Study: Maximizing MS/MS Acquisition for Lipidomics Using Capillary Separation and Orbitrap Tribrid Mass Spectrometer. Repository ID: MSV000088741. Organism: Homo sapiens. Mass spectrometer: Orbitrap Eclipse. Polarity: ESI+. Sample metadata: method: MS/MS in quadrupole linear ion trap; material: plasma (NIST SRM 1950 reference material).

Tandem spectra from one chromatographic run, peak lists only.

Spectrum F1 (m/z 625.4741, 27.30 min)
#ProductMz  rel. int.
81.0170  5
97.1230  5
148.9341  12
167.0221  5
221.1580  19
221.8530  4
222.1990  13
223.0990  12
224.9990  23
226.0941  10
226.9760  16
239.0490  25
240.1200  13
241.0310  17
295.1060  19
295.9211  6
297.0861  16
299.0030  13
301.2120  7
354.9630  6
369.1111  6
371.1130  10
458.2730  8
513.3251  22
514.3771  100
569.4350  8
570.4620  93
608.5690  4

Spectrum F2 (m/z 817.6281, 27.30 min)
#ProductMz  rel. int.
86.0860  7
124.9940  3
184.0941  100
185.0170  48
186.0701  57
187.0161  15
188.0970  6
817.6281  5

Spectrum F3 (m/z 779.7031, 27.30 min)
#ProductMz  rel. int.
86.1211  9
116.0651  7
136.1241  4
146.9651  13
177.1491  4
178.1541  4
184.0681  100
185.0400  21
185.8050  5
186.2010  4
187.0121  4
251.2450  4
262.2640  12
263.0311  9
264.1420  3
317.2600  6
319.1721  5
390.1700  6
391.3940  3
462.2090  4
487.2261  3
596.1440  4
596.5450  61
597.0530  8
638.6641  6
654.5350  3
671.8540  5
720.5031  22

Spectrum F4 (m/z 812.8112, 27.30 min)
#ProductMz  rel. int.
86.9940  100
87.9390  82
89.9061  6
91.9610  7
93.0610  2
95.9240  14
100.1200  66
102.0890  3
104.9560  14
107.0270  19
118.9770  2
126.8430  45
128.1090  33
144.0520  3
182.9000  49
185.9900  12
341.3750  8
447.3160  5
469.3250  5
506.4130  43
524.4260  86
528.3760  38
546.4041  8
629.6951  33

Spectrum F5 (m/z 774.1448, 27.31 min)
#ProductMz  rel. int.
105.0980  4
184.8970  3
189.7780  2
217.1170  3
231.8630  3
313.7040  11
314.1370  35
314.8200  100
316.2140  3

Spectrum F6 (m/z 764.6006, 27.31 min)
#ProductMz  rel. int.
102.1161  100
184.0720  34
185.0621  12
186.0480  12
187.0670  2
623.5140  5
705.5990  2

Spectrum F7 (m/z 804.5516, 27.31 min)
#ProductMz  rel. int.
86.0780  13
109.0891  2
124.9980  3
142.0831  4
146.9741  9
184.0840  100
185.1340  19
186.1510  9
313.2420  2
314.3310  7
495.2520  11
496.2631  17
506.2831  2
551.3110  7
552.3730  14
600.5610  3
607.5370  3
608.4891  11
621.5060  4
622.5320  53
663.5720  2
664.3010  2
664.6440  6
746.5050  23

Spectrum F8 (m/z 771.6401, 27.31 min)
#ProductMz  rel. int.
86.0670  5
184.0701  100
185.0600  19
186.0570  4
314.2960  75
649.5370  5

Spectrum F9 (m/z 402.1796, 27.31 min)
#ProductMz  rel. int.
73.0020  11
90.9810  13
99.0881  21
99.9830  6
102.1390  6
123.0711  6
128.9740  6
149.0110  16
151.0260  10
166.9660  9
169.1910  7
170.9800  8
221.1740  27
222.2751  14
223.1540  52
225.0240  52
226.0120  16
226.9991  100
229.2200  6
239.1620  27
241.0570  40
294.9520  7
296.2080  6
297.2350  61
298.9510  22
299.2660  12
301.0510  43
315.1710  16

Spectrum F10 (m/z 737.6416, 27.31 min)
#ProductMz  rel. int.
74.0350  14
86.0750  4
124.9880  2
146.8860  4
183.9641  100
185.1160  19
186.0820  20
187.1421  5
263.1331  3
495.1920  3
495.5320  2
496.3300  5
551.4561  4
552.3030  7
608.4860  10
613.4480  6
664.4390  6

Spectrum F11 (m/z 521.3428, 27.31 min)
#ProductMz  rel. int.
56.9330  3
81.0030  3
86.1070  6
95.0040  3
102.0740  4
104.1040  42
105.1130  11
109.0860  2
139.1100  3
151.0560  4
166.9701  4
183.9830  100
184.9830  23
227.1150  3
264.2700  16
265.1230  26
275.0580  2
282.3101  2
283.1730  3
296.9880  2
299.0570  11
338.3711  4
345.0760  3
353.1501  12
409.1560  45
465.3080  92
485.4670  2
503.4860  19

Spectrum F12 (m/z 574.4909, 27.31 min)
#ProductMz  rel. int.
67.0800  30
74.0101  20
81.0811  22
93.0260  20
95.0851  47
97.0620  50
99.0111  17
110.1261  15
111.0870  18
121.1491  21
163.2110  16
178.8501  21
184.1070  17
184.8950  17
236.2270  16
262.2361  100
264.2120  39
269.3270  16
283.2851  20
314.2151  16
394.2610  24
507.5980  21
518.3651  44
528.0750  16
533.3100  15
556.4670  80
556.9521  17
557.3840  17

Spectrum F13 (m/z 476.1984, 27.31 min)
#ProductMz  rel. int.
86.0500  49
90.9980  18
142.0850  46
148.9720  37
149.9840  31
181.1341  18
221.0520  22
222.0060  21
223.0461  34
225.0710  20
225.9580  24
226.9310  61
227.9731  20
239.0590  27
240.1250  28
284.0921  25
284.9781  18
296.0000  23
296.9660  19
298.0730  39
298.9160  21
300.0460  50
301.1300  27
302.1760  43
370.1020  21
370.9510  29
372.1030  100
423.2800  52

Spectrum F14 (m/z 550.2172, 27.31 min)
#ProductMz  rel. int.
220.9471  7
222.1650  5
223.1100  7
224.0260  5
225.1040  6
225.9250  6
226.9750  6
227.9430  6
239.0031  10
239.9940  9
240.9731  8
241.9810  3
296.0571  4
297.9720  3
301.2261  7
356.0681  4
356.9351  4
371.1291  6
384.0140  8
384.8980  46
426.8590  18
439.1920  5
440.2180  27
441.2260  52
468.8250  11
496.3101  26
497.3240  100
510.8410  7

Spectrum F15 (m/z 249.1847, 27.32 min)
#ProductMz  rel. int.
42.9060  22
54.9940  39
56.9510  79
58.9040  36
68.9681  21
81.0451  62
88.1050  23
98.0110  12
99.0680  47
101.1190  77
105.0250  53
119.0191  23
134.1240  30
138.1371  20
148.0461  11
149.1410  11
160.9550  34
162.1970  33
166.0001  12
175.8710  12
178.9410  12
190.0081  21
204.1001  60
206.0991  15
213.9901  14
221.1940  14
221.9521  18
232.0600  100

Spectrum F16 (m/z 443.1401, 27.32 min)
#ProductMz  rel. int.
56.9271  6
71.0281  12
121.1131  6
139.0741  15
185.1250  30
202.7640  5
203.1301  100
203.8850  3
315.2310  4

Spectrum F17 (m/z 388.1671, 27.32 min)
#ProductMz  rel. int.
56.9450  14
71.0360  17
73.0630  11
73.9890  6
83.0910  8
90.9700  6
99.0750  5
101.0661  31
111.0290  57
123.0880  4
129.1190  100
147.0880  49
148.9040  4
222.1531  5
224.0720  10
224.9761  9
225.9581  8
226.9891  19
228.0560  8
241.1031  6
242.0430  5
269.1120  5
282.2881  5
285.0091  15
298.0540  7
301.1800  6
332.1671  8
355.1800  23

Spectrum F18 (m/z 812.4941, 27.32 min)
#ProductMz  rel. int.
96.0110  24
98.9800  43
101.0640  6
104.0930  2
104.8850  14
105.9550  15
109.8750  3
120.0550  5
124.9600  5
125.9830  85
126.9320  41
182.9130  93
185.9880  12
258.1281  3
341.3240  9
447.3460  5
469.3730  6
506.4530  50
524.4570  100
528.4100  48
546.4371  9
629.5960  41

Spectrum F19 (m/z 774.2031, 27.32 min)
#ProductMz  rel. int.
105.0150  4
185.1100  9
187.1450  3
189.0890  3
217.1510  3
231.0200  3
313.7390  8
314.1440  33
314.8150  100
316.1850  3

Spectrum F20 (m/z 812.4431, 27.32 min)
#ProductMz  rel. int.
98.8700  2
99.9310  5
125.1570  4
183.8720  100
185.9320  4
506.4310  2
507.4150  3
524.4340  5
525.4130  7
528.3760  2
529.4091  4
630.6450  4

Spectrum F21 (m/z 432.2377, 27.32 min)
#ProductMz  rel. int.
68.9250  3
99.0920  4
107.1020  3
111.0321  3
119.0601  100
129.0450  2
133.0250  2
135.0791  37
147.0061  4
167.0080  3
202.1081  2
281.1660  5
361.9150  2
415.4190  3

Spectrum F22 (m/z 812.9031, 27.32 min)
#ProductMz  rel. int.
98.9760  3
127.9760  3
182.8370  2
184.0910  100
184.9590  24
506.4340  3
524.4450  7
528.3720  3
629.6550  2

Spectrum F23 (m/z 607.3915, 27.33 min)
#ProductMz  rel. int.
383.1761  6
439.3120  30
494.8730  4
495.3240  100
551.3710  42

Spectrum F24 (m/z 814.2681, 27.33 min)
#ProductMz  rel. int.
184.0880  100
185.0490  84
185.9450  35

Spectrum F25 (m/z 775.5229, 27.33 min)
#ProductMz  rel. int.
185.1350  4
185.8370  2
315.2800  100
651.6480  2

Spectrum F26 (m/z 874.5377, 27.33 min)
#ProductMz  rel. int.
86.1081  11
100.0591  6
104.0410  4
184.0721  76
185.0760  11
185.8600  3
283.9780  2
322.9750  2
351.1490  10
369.2910  4
531.2311  3
691.5360  100
874.5291  12

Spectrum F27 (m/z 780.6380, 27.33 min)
#ProductMz  rel. int.
146.9411  12
184.0560  100
575.5571  9
597.5130  26
721.5540  10

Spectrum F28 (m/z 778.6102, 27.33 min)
#ProductMz  rel. int.
83.0561  2
102.0690  7
124.9530  3
142.0350  2
146.9920  7
184.0251  100
185.0780  18
186.1190  10
187.1950  3
262.1790  7
314.2680  2
315.2470  5
315.6600  2
316.3311  22
316.7280  2
317.3480  41
318.3040  15
318.6700  6
389.3670  7
595.4540  2
632.7270  4
637.5450  4
654.6920  8
719.4390  2
761.3320  9
761.6520  3

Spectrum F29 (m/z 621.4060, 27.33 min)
#ProductMz  rel. int.
397.1490  11
453.2390  43
509.4091  100
510.1020  3
565.4370  48

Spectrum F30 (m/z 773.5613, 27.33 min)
#ProductMz  rel. int.
86.0851  5
184.0910  100
185.0280  18
186.0390  4
314.2850  10
649.5350  4
773.5630  3

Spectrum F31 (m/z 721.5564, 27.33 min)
#ProductMz  rel. int.
86.0390  4
184.0820  100
185.0990  43
186.0560  34
187.0900  4
597.5780  3

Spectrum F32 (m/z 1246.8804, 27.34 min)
#ProductMz  rel. int.
104.1011  18
180.9211  9
184.0531  50
196.2350  5
198.0181  11
278.2191  8
328.9720  4
363.8860  11
365.0050  12
422.9390  4
448.0320  5
488.4650  5
503.3210  6
506.3800  47
506.9951  9
525.1921  13
528.3800  100
529.3970  14
560.2950  5
592.8420  4
629.5380  13
661.4060  4
687.3831  6
764.4821  5
810.6270  5
812.8990  7
869.6880  8
1093.9980  5

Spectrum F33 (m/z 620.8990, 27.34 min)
#ProductMz  rel. int.
384.8581  17
388.4340  12
399.9410  9
412.6750  59
426.1470  10
426.8501  21
427.6620  26
428.0960  20
428.7240  8
441.8170  30
453.1430  18
454.8790  100
469.2880  11
469.7370  46
496.8500  62
509.1820  23
509.4891  14
510.8241  8
511.7160  93
512.1710  63
515.0021  9
526.1210  19
536.6830  9
538.7220  52
539.0450  39
557.1530  12
565.4641  13
578.7560  15

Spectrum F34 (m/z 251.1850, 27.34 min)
#ProductMz  rel. int.
56.8930  47
58.9490  100
60.0031  32
82.9970  9
86.9771  9
89.0701  8
94.9450  8
99.0400  16
101.0120  16
120.1090  8
135.9451  12
140.0590  18
148.9870  20
149.9800  16
152.0470  15
153.9440  22
162.9430  13
168.0130  9
172.0900  10
178.8510  12
188.1340  8
192.1840  10
196.0130  38
206.1871  7
210.0710  8
224.2531  16
234.0260  31
235.2141  58

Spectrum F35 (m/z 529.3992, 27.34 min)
#ProductMz  rel. int.
86.0171  11
87.1070  2
104.1090  46
125.0001  2
162.9930  2
184.0771  65
258.0291  2
346.1850  1
470.2870  7
511.4330  14
529.4050  100

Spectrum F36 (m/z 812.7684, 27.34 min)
#ProductMz  rel. int.
91.9431  4
98.0650  43
100.0560  66
101.9170  6
105.9280  21
107.0050  21
119.1621  3
119.8590  6
127.9700  38
143.1050  2
185.8880  10
258.1130  3
341.3921  8
363.3170  2
447.2950  5
469.2340  5
506.4420  47
524.4350  100
528.3740  47
546.4070  11
629.5980  41

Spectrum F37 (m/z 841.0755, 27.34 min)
#ProductMz  rel. int.
81.0690  32
86.0070  36
163.0330  9
184.0210  89
185.2020  8
186.1601  10
364.7301  9
365.6820  23
447.2380  15
469.2740  10
500.5000  10
506.3091  100
507.3290  39
524.3810  22
525.3730  14
526.6230  15
528.3121  79
529.1710  11
529.4830  29
530.1700  13
535.7211  8
549.1501  8
582.3950  8
585.0680  9
591.6161  15
631.8970  16
781.3180  11
783.6910  8

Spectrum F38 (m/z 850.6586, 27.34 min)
#ProductMz  rel. int.
86.0971  16
162.8690  15
184.0580  100
185.0531  13
186.1071  5
629.6141  3
667.5281  7
791.5450  23

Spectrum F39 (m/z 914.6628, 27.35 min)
#ProductMz  rel. int.
80.9710  3
86.0851  22
90.9231  2
97.1261  3
121.0860  4
124.8750  3
162.8721  3
184.0461  100
219.8600  3
242.0701  22
259.9220  3
286.0390  25
314.2250  3
315.2580  2
447.2250  3
469.1660  4
506.4101  32
521.2791  3
524.3940  3
525.1251  3
528.3240  45
562.3470  6
580.2811  3
611.6740  3
629.6700  3
685.3651  2
687.4850  3
914.6540  4

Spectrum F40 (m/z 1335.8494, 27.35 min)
#ProductMz  rel. int.
104.0300  27
125.8600  8
126.1700  8
127.0690  9
138.0190  16
145.0071  11
184.0320  70
186.0000  22
252.2981  8
262.2470  18
264.2331  100
357.1980  6
388.6830  5
505.1370  6
508.9920  5
524.1870  5
524.4890  10
524.8120  7
610.4240  9
616.8040  6
620.9070  8
628.4810  14
628.8520  26
629.3480  5
779.6040  6
812.7000  29
814.7380  5
1335.8651  9

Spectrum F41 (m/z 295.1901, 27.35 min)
#ProductMz  rel. int.
56.9701  9
72.9781  19
91.1251  24
221.0390  3
225.0921  100
227.0380  16
249.0550  2

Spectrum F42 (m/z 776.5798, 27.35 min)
#ProductMz  rel. int.
147.0450  4
184.1010  48
185.1040  13
186.1131  5
315.3560  97
316.2620  100
652.6201  6

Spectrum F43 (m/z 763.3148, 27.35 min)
#ProductMz  rel. int.
184.0480  100
185.0681  38
186.0520  25
187.0251  3
286.3390  13
746.4100  2

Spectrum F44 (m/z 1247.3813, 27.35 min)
#ProductMz  rel. int.
86.1110  39
95.0840  10
104.0630  37
124.9010  17
163.1961  11
184.0171  78
184.9960  12
197.9300  11
346.0981  15
363.8270  21
470.3760  31
473.9080  11
506.2740  29
506.6151  13
507.3360  11
525.2220  25
528.4120  100
542.3021  21
579.6090  11
629.5350  13
630.6291  15
692.1210  10
709.3290  17
811.4130  10
814.0090  19
869.4720  14
977.8931  13
1110.2720  14

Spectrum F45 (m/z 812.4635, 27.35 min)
#ProductMz  rel. int.
86.9890  14
184.0350  100
185.9000  54
525.4230  2

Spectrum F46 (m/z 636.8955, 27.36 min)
#ProductMz  rel. int.
310.2390  21
338.3850  24
356.6870  61
384.6710  57
399.7400  35
400.4670  31
400.8751  52
415.7681  23
426.6811  21
427.7031  26
428.8080  68
442.4621  34
454.9301  23
456.8170  23
470.8480  58
484.9000  21
485.6931  56
486.1010  27
496.7721  35
498.8521  34
512.0060  38
513.0020  100
525.3090  66
528.1121  37
538.9421  48
554.9290  40
581.1741  98
601.4120  40

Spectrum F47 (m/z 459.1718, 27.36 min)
#ProductMz  rel. int.
56.9750  12
70.9980  11
73.0201  26
85.0150  19
90.9710  28
133.0211  14
148.9911  62
149.9970  17
151.0131  35
159.1620  16
160.0280  18
166.9641  100
168.0821  13
221.0511  16
222.0601  11
223.0381  26
225.0000  90
225.9811  24
227.0661  70
239.0100  70
241.0010  21
283.1501  17
297.0220  11
299.1601  48
301.0700  54
343.9410  11
384.2590  56
443.2440  13

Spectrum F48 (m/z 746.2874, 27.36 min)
#ProductMz  rel. int.
81.0820  3
124.9761  2
184.1030  100
185.0921  28
186.0961  15
286.1811  13
287.2910  24
604.5350  19
605.5510  17
606.5820  90
623.6480  3

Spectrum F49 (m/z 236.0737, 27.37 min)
#ProductMz  rel. int.
55.9161  12
56.9621  33
57.9600  15
58.9730  5
68.9830  3
77.0591  8
88.9700  5
95.0791  46
101.0481  4
102.0800  5
104.0970  16
105.0841  6
110.1180  2
123.9970  2
132.9700  7
134.0240  6
135.1131  8
140.9180  56
158.8971  3
159.9571  2
171.0630  6
177.0191  2
179.0760  13
180.0780  41
217.8761  4
218.2370  4
219.1111  100
219.9890  4

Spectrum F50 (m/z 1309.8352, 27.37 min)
#ProductMz  rel. int.
109.1280  5
125.0320  7
126.0771  21
184.0411  63
185.2090  6
186.0510  9
203.9000  10
204.2420  8
249.9970  4
252.0340  7
262.2301  100
264.2130  8
340.2520  11
496.4971  9
504.8380  10
519.6810  4
528.4891  6
546.3870  5
572.5310  7
602.6080  52
602.9530  16
603.4100  7
626.8620  5
664.0911  5
814.4950  9
872.1570  5
907.0500  8
1088.9280  7

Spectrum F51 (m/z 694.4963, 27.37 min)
#ProductMz  rel. int.
86.1151  2
184.0741  77
185.0861  4
186.2100  3
223.2100  2
354.3551  3
421.2931  2
453.2560  12
495.2220  17
509.2461  94
509.7401  7
524.3980  2
551.3280  29
552.1451  2
552.9720  3
565.3610  100
565.8781  11
570.6150  26
607.4330  32
607.7970  5
621.0170  5
621.4351  86
659.5610  5
663.4091  13
663.7130  3
668.1100  3
677.4610  4
